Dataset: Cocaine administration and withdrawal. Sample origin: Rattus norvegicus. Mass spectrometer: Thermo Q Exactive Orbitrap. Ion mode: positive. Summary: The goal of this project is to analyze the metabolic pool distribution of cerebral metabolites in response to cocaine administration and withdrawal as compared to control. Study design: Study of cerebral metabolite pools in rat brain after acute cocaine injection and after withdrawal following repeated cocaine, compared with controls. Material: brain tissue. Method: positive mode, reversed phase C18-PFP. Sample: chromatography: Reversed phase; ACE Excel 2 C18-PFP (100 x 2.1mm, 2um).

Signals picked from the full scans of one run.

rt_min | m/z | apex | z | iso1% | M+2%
3.11 | 652.0 | 2.1e5 | - | - | -
3.12 | 234.0 | 3.8e6 | 1 | 11 | 2
3.12 | 160.1 | 6.5e5 | 1 | 15 | -
3.12 | 732.7 | 6.1e5 | - | - | -
3.12 | 814.4 | 4.3e5 | 1 | 24 | 11
3.12 | 976.2 | 2.8e5 | 1 | 24 | -
3.12 | 376.1 | 2.7e5 | 1 | 24 | -
3.12 | 267.2 | 2.0e5 | 1 | 21 | 8
3.12 | 977.0 | 1.9e5 | - | - | -
3.13 | 217.1 | 1.8e6 | 1 | 13 | -
3.13 | 822.7 | 4.0e5 | 1 | 32 | 12
3.13 | 586.3 | 3.4e5 | - | - | -
3.13 | 811.1 | 2.4e5 | 1 | 27 | -
3.13 | 828.7 | 1.9e5 | 1 | 34 | -
3.13 | 239.2 | 1.8e5 | 1 | 18 | -
3.13 | 649.2 | 1.7e5 | - | - | -
3.13 | 658.4 | 1.5e5 | 1 | 46 | -
3.14 | 662.7 | 6.0e5 | - | - | -
3.14 | 855.1 | 3.0e5 | 1 | 26 | -
3.14 | 684.3 | 2.6e5 | 1 | 9 | -
3.14 | 993.4 | 2.5e5 | - | - | -
3.14 | 758.0 | 2.4e6 | - | - | -
3.14 | 606.6 | 1.3e6 | - | - | -
3.15 | 757.2 | 2.7e5 | - | - | -
3.16 | 895.0 | 3.7e5 | 1 | 27 | 8
3.16 | 715.8 | 1.7e5 | - | - | -
3.17 | 716.3 | 3.6e5 | - | - | -
3.17 | 752.5 | 1.8e5 | - | - | -
3.17 | 959.4 | 2.0e5 | 1 | 61 | -
3.18 | 720.1 | 3.3e5 | - | - | -
3.18 | 307.4 | 2.1e5 | 1 | 29 | -
3.19 | 520.3 | 2.9e5 | 1 | 27 | 7
3.19 | 721.6 | 1.8e5 | - | - | -
3.21 | 902.1 | 8.8e5 | - | - | -
3.21 | 721.9 | 8.4e5 | - | - | -
3.21 | 601.7 | 3.2e5 | 1 | 21 | -
3.21 | 785.4 | 2.1e5 | 1 | 38 | 12
3.22 | 763.6 | 2.3e5 | - | - | -
3.23 | 763.0 | 3.2e5 | - | - | -
3.23 | 718.6 | 2.1e5 | - | - | -
3.23 | 898.5 | 7.5e5 | - | - | -
3.24 | 719.1 | 8.4e5 | - | - | -
3.24 | 599.4 | 3.5e5 | 1 | 13 | -
3.25 | 223.0 | 3.5e5 | 1 | 20 | -
3.25 | 206.1 | 1.6e5 | 1 | 23 | -
3.25 | 994.9 | 2.2e5 | 1 | 15 | -
3.25 | 892.7 | 1.7e5 | 1 | 28 | -
3.27 | 192.2 | 2.0e5 | 1 | 23 | -
3.28 | 564.3 | 3.1e5 | 1 | 26 | 9
3.29 | 741.1 | 9.6e5 | 1 | 25 | -
3.29 | 90.1 | 6.6e5 | - | - | -
3.29 | 96.8 | 9.2e5 | - | - | -
3.32 | 151.2 | 1.7e6 | 1 | 17 | 5
3.32 | 753.1 | 1.9e5 | 1 | 32 | -
3.33 | 782.8 | 2.0e5 | 1 | 38 | -
3.34 | 794.6 | 1.9e5 | - | - | -
3.37 | 608.3 | 2.4e5 | 1 | 27 | 8
3.38 | 313.2 | 1.6e5 | - | - | -
3.39 | 760.1 | 2.6e5 | 1 | 27 | -
3.40 | 817.2 | 3.8e5 | 1 | 36 | -
3.40 | 247.2 | 1.6e5 | 1 | 18 | -
3.41 | 204.1 | 3.7e5 | - | - | -
3.42 | 470.0 | 5.0e5 | 1 | 20 | 5
3.42 | 453.4 | 4.2e5 | 1 | 24 | 7
3.45 | 335.2 | 2.7e5 | - | - | -
3.45 | 652.3 | 1.7e5 | 1 | 27 | -
3.46 | 199.0 | 3.4e6 | 1 | 13 | 2
3.47 | 198.0 | 1.1e7 | - | - | -
3.47 | 181.2 | 9.2e6 | - | - | -
3.47 | 182.2 | 2.7e6 | 1 | 16 | -
3.47 | 360.7 | 6.8e5 | 1 | 36 | 12
3.47 | 382.9 | 3.4e5 | - | - | -
3.47 | 204.2 | 2.6e5 | - | - | -
3.47 | 270.0 | 2.6e5 | - | - | -
3.47 | 596.9 | 2.2e5 | 1 | 54 | -
3.47 | 737.5 | 1.9e5 | - | - | -
3.47 | 383.9 | 1.9e5 | 1 | 24 | -
3.47 | 593.9 | 1.6e5 | - | - | -
3.48 | 180.3 | 1.7e6 | - | - | -
3.48 | 203.1 | 8.0e5 | - | - | -
3.48 | 377.7 | 5.5e5 | 1 | 31 | -
3.48 | 135.2 | 4.4e5 | - | - | -
3.48 | 151.2 | 3.4e5 | - | - | -
3.48 | 594.9 | 2.6e5 | - | - | -
3.48 | 167.2 | 2.5e5 | - | - | -
3.48 | 849.7 | 2.2e5 | - | - | -
3.48 | 238.1 | 1.7e5 | - | - | -
3.48 | 595.9 | 1.6e5 | - | - | -
3.48 | 359.7 | 1.5e5 | - | - | -
3.48 | 136.2 | 1.5e5 | - | - | -
3.48 | 376.5 | 1.5e5 | - | - | -
3.49 | 738.2 | 1.9e5 | - | - | -
3.49 | 250.0 | 1.7e5 | - | - | -
3.50 | 708.6 | 2.3e5 | - | - | -
3.53 | 357.3 | 3.9e5 | 1 | 9 | -
3.59 | 379.2 | 3.3e5 | - | - | -
3.61 | 828.9 | 2.0e5 | 1 | 15 | -
3.61 | 920.6 | 1.8e5 | - | - | -
3.62 | 921.3 | 2.1e5 | 1 | 15 | 21
3.64 | 817.7 | 1.5e5 | 1 | 30 | -
3.66 | 401.4 | 4.3e5 | 1 | 9 | -
3.69 | 280.2 | 1.8e5 | - | - | -
3.70 | 166.3 | 1.5e5 | - | - | -
3.70 | 151.2 | 1.5e6 | 1 | 13 | -
3.70 | 167.0 | 5.0e5 | - | - | -
3.70 | 299.9 | 3.4e5 | 1 | 25 | -
3.70 | 172.1 | 1.6e5 | - | - | -
3.71 | 150.1 | 6.9e6 | - | - | -
3.71 | 299.0 | 5.2e5 | - | - | -
3.71 | 182.0 | 4.5e5 | - | - | -
3.71 | 298.2 | 2.1e5 | - | - | -
3.72 | 423.3 | 3.4e5 | 1 | 11 | -
3.73 | 378.0 | 1.9e5 | 1 | 37 | 12
3.73 | 377.1 | 1.6e5 | - | - | -
3.74 | 180.1 | 6.9e5 | - | - | -
3.74 | 163.1 | 2.1e5 | - | - | -
3.76 | 874.2 | 1.5e5 | - | - | -
3.77 | 445.3 | 3.1e5 | - | - | -
3.77 | 445.9 | 1.6e5 | 1 | 9 | 27
3.79 | 852.6 | 1.7e5 | - | - | -
3.80 | 171.2 | 1.8e6 | 1 | 11 | -
3.80 | 243.1 | 5.3e5 | 1 | 14 | -
3.82 | 467.4 | 4.2e5 | 1 | 14 | -
3.86 | 352.1 | 1.5e5 | 1 | 16 | -
3.86 | 319.0 | 6.7e5 | - | - | -
3.86 | 301.2 | 5.3e5 | - | - | -
3.86 | 602.9 | 4.8e5 | - | - | -
3.86 | 320.0 | 4.3e5 | 1 | 23 | 9
3.86 | 603.9 | 4.3e5 | 1 | 58 | 19
3.86 | 302.1 | 3.7e5 | 1 | 33 | 12
3.86 | 489.4 | 3.2e5 | 1 | 13 | -
3.86 | 601.9 | 1.6e5 | - | - | -
3.87 | 300.2 | 1.9e5 | - | - | -
3.87 | 318.2 | 1.6e5 | - | - | -
3.88 | 196.0 | 2.6e5 | - | - | -
3.91 | 511.5 | 4.0e5 | - | - | -
3.91 | 306.2 | 1.6e5 | 1 | 26 | 10
3.92 | 212.0 | 1.8e5 | - | - | -
3.93 | 972.8 | 1.7e5 | - | - | -
3.95 | 533.4 | 3.6e5 | 1 | 14 | -
3.96 | 220.0 | 2.5e5 | - | - | -
3.99 | 555.4 | 1.7e5 | 1 | 25 | -
4.01 | 366.3 | 1.6e6 | 1 | 25 | 4
4.02 | 577.3 | 1.9e5 | 1 | 22 | -
4.03 | 768.4 | 2.2e5 | - | - | -
4.03 | 773.8 | 1.8e5 | 1 | 49 | -
4.03 | 775.7 | 1.7e5 | - | - | -
4.03 | 769.0 | 1.6e5 | - | - | -
4.05 | 957.7 | 2.4e5 | - | - | -
4.06 | 599.5 | 2.1e5 | - | - | -
4.10 | 139.2 | 2.0e6 | 1 | 9 | -
4.10 | 212.0 | 6.2e5 | 1 | 25 | -
4.10 | 195.2 | 2.7e5 | - | - | -
4.10 | 116.2 | 2.0e5 | - | - | -
4.10 | 211.4 | 1.9e5 | - | - | -
4.12 | 435.1 | 2.3e5 | - | - | -
4.12 | 643.6 | 1.5e5 | - | - | -
4.12 | 840.7 | 3.3e5 | - | - | -
4.13 | 908.7 | 5.5e5 | 1 | 21 | -
4.13 | 846.3 | 2.8e5 | 1 | 22 | -
4.15 | 449.8 | 2.7e5 | - | - | -
4.15 | 908.3 | 2.1e5 | - | - | -
4.15 | 879.4 | 1.8e5 | - | - | -
4.15 | 665.5 | 1.6e5 | 1 | 30 | -
4.18 | 464.5 | 2.3e5 | 1 | 17 | 11
4.18 | 810.9 | 1.5e5 | - | - | -
4.20 | 811.8 | 3.6e5 | - | - | -
4.20 | 806.0 | 3.0e5 | 1 | 17 | -
4.20 | 806.6 | 1.5e5 | - | - | -
4.20 | 479.2 | 2.3e5 | - | - | -
4.22 | 932.3 | 4.1e5 | - | - | -
4.22 | 870.2 | 2.8e5 | 1 | 26 | -
4.22 | 869.8 | 2.5e5 | 1 | 84 | -
4.23 | 932.6 | 8.4e5 | 1 | 31 | 6
4.23 | 940.6 | 2.0e5 | - | - | -
4.23 | 864.9 | 1.8e5 | 1 | 20 | -
4.23 | 493.8 | 2.2e5 | - | - | -
4.23 | 999.6 | 2.1e5 | - | - | -
4.23 | 939.7 | 1.5e5 | - | - | -
4.25 | 508.6 | 2.8e5 | - | - | -
4.28 | 967.0 | 2.1e5 | 1 | 33 | -
4.29 | 977.5 | 4.4e5 | - | - | -
4.29 | 971.9 | 4.0e5 | 1 | 61 | -
4.29 | 161.1 | 1.6e5 | - | - | -
4.29 | 917.1 | 1.5e5 | 1 | 22 | -
4.30 | 537.9 | 3.0e5 | - | - | -
4.30 | 966.3 | 2.0e5 | - | - | -
4.32 | 552.6 | 3.7e5 | - | - | -
4.33 | 567.3 | 2.0e5 | - | - | -
4.36 | 581.9 | 2.4e5 | 1 | 16 | 8
4.39 | 976.9 | 3.5e5 | 1 | 31 | -
4.39 | 982.2 | 3.1e5 | 1 | 50 | 30
4.39 | 987.6 | 2.3e5 | 1 | 78 | -
4.39 | 922.4 | 1.9e5 | 1 | 40 | 29
4.39 | 915.4 | 1.7e5 | 1 | 64 | -
4.40 | 920.3 | 5.6e5 | - | - | -
4.40 | 914.7 | 5.0e5 | - | - | -
4.40 | 988.2 | 2.1e5 | - | - | -
4.40 | 908.8 | 2.0e5 | - | - | -
4.40 | 921.6 | 1.8e5 | - | - | -
